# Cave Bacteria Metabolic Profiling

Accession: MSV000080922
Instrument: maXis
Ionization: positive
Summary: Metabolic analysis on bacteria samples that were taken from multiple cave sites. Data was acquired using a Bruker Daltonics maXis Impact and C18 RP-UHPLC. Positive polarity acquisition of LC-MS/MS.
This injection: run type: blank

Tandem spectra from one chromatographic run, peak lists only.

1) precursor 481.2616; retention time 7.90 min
481.261 / 1000, 390.304 / 53
343.214 / 73, 328.871 / 53
226.107 / 54, 186.118 / 53
172.101 / 132, 163.076 / 53
120.987 / 54, 101.059 / 54

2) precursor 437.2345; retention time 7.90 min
437.235 / 1000, 376.978 / 95
291.246 / 97, 237.137 / 98
211.123 / 104, 201.163 / 95
195.125 / 100, 184.887 / 134
113.132 / 100, 69.880 / 100

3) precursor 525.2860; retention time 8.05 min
525.286 / 1000, 522.293 / 86
485.775 / 58, 452.080 / 67
349.277 / 64, 287.091 / 56
286.149 / 73, 185.891 / 56
184.888 / 114, 182.972 / 61

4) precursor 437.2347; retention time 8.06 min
437.237 / 1000, 435.253 / 78
307.364 / 85, 272.136 / 79
184.887 / 161, 175.032 / 94
171.120 / 87, 151.109 / 80
94.904 / 88, 90.975 / 77

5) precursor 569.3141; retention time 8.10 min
569.317 / 1000, 393.026 / 98
327.220 / 171, 285.156 / 105
261.066 / 105, 226.953 / 95
217.104 / 106, 172.098 / 189
133.094 / 115, 100.047 / 123

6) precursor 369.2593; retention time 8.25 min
369.260 / 1000, 301.144 / 119
249.242 / 123, 233.897 / 119
219.176 / 139, 207.142 / 112
187.031 / 132, 135.000 / 119
121.103 / 117, 109.063 / 117

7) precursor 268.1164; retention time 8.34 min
226.249 / 484, 225.096 / 445
210.925 / 469, 174.906 / 438
172.095 / 633, 156.901 / 438
130.123 / 1000, 125.096 / 609
116.968 / 477, 98.071 / 516

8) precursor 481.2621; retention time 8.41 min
481.261 / 1000, 390.368 / 57
254.094 / 54, 229.044 / 62
219.117 / 54, 184.892 / 104
174.042 / 54, 172.101 / 100
130.089 / 55, 100.958 / 64

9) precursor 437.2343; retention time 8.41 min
437.234 / 1000, 434.359 / 72
287.163 / 65, 286.133 / 71
285.132 / 75, 249.106 / 72
207.108 / 65, 184.890 / 97
149.986 / 70, 132.991 / 70

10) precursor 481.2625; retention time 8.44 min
481.263 / 1000, 365.268 / 67
240.084 / 68, 205.110 / 65
187.112 / 74, 176.146 / 66
172.099 / 108, 159.084 / 70
158.079 / 71, 107.086 / 81

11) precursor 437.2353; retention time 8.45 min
437.234 / 1000, 435.304 / 64
353.190 / 60, 261.255 / 59
185.894 / 61, 184.889 / 109
162.999 / 57, 135.120 / 60
126.107 / 74, 80.948 / 61

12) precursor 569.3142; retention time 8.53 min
569.312 / 1000, 567.430 / 109
567.290 / 141, 484.662 / 101
371.245 / 98, 347.263 / 132
317.839 / 109, 301.150 / 126
184.887 / 136, 131.090 / 103

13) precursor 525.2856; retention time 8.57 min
525.286 / 1000, 523.282 / 71
273.208 / 71, 190.895 / 98
184.889 / 108, 172.091 / 122
164.920 / 68, 162.999 / 68
107.084 / 79, 95.087 / 95

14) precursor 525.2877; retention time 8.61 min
525.289 / 1000, 523.279 / 145
522.594 / 103, 381.327 / 112
371.790 / 90, 181.055 / 82
163.014 / 135, 162.905 / 82
159.147 / 93, 90.977 / 89

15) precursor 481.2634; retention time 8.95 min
481.262 / 1000, 479.336 / 103
446.348 / 65, 359.355 / 56
353.822 / 65, 349.316 / 59
238.192 / 58, 184.889 / 66
162.910 / 73, 109.103 / 64

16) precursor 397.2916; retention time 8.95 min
397.293 / 1000, 395.298 / 162
363.319 / 143, 291.317 / 134
221.228 / 125, 215.108 / 147
151.152 / 134, 150.133 / 123
127.071 / 132, 106.117 / 136

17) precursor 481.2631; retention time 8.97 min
481.261 / 1000, 450.655 / 68
307.305 / 65, 184.887 / 148
162.039 / 66, 151.150 / 71
148.125 / 63, 134.108 / 66
101.062 / 82, 91.051 / 65

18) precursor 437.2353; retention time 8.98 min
437.234 / 1000, 434.326 / 63
218.856 / 60, 209.153 / 56
207.203 / 65, 184.888 / 177
155.063 / 57, 151.135 / 58
124.124 / 67, 107.090 / 67

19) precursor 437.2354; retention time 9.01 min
437.236 / 1000, 346.797 / 72
207.019 / 78, 205.200 / 67
160.990 / 70, 149.032 / 68
123.114 / 114, 121.104 / 103
105.071 / 115, 95.084 / 98

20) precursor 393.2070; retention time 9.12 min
393.210 / 1000, 391.416 / 152
391.149 / 151, 184.894 / 185
172.093 / 132, 151.110 / 113
150.054 / 114, 135.119 / 208
95.087 / 204, 85.033 / 121

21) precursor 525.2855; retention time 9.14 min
525.287 / 1000, 408.799 / 94
319.283 / 93, 284.809 / 86
238.114 / 84, 231.886 / 88
191.021 / 80, 184.892 / 119
168.924 / 88, 109.098 / 82

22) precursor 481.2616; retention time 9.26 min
481.263 / 1000, 479.243 / 109
363.174 / 51, 213.113 / 53
166.171 / 51, 149.141 / 52
146.911 / 69, 107.088 / 54
95.088 / 51, 86.099 / 64

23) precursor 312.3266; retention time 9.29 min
312.328 / 1000, 242.253 / 89
183.078 / 129, 170.110 / 102
140.115 / 90, 130.125 / 97
116.106 / 89, 98.986 / 107
97.109 / 91, 77.037 / 98

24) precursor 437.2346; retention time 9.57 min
437.236 / 1000, 420.384 / 76
308.228 / 83, 223.129 / 77
190.900 / 75, 184.891 / 120
157.084 / 97, 149.025 / 180
121.101 / 84, 109.105 / 93

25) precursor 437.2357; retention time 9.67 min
437.237 / 1000, 417.378 / 67
396.294 / 46, 308.232 / 48
275.234 / 61, 207.214 / 56
186.116 / 151, 111.120 / 57
109.101 / 117, 95.062 / 56

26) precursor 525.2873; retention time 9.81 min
525.285 / 1000, 522.587 / 111
293.177 / 91, 212.089 / 90
192.152 / 86, 172.096 / 86
153.133 / 111, 122.990 / 89
103.041 / 90, 91.056 / 93

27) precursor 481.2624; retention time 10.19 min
481.261 / 1000, 479.246 / 120
461.438 / 121, 433.407 / 85
263.273 / 103, 237.103 / 76
186.110 / 77, 162.094 / 82
135.117 / 75, 123.122 / 74

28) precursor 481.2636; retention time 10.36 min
481.262 / 1000, 461.426 / 77
433.262 / 76, 379.398 / 65
355.139 / 72, 254.099 / 100
175.156 / 99, 172.099 / 90
123.119 / 99, 113.056 / 64

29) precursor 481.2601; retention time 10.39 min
481.262 / 1000, 439.853 / 94
351.149 / 98, 254.098 / 131
253.218 / 95, 176.157 / 95
175.113 / 96, 123.117 / 104
98.039 / 94, 81.070 / 201

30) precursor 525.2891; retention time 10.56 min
525.285 / 1000, 487.337 / 131
375.378 / 133, 361.133 / 130
257.078 / 147, 195.145 / 124
137.135 / 116, 95.088 / 141
93.071 / 171, 87.045 / 177

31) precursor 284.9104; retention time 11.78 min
238.876 / 456, 235.894 / 428
228.896 / 359, 215.885 / 599
210.882 / 552, 202.868 / 402
194.867 / 382, 192.872 / 1000
116.970 / 525, 115.962 / 376
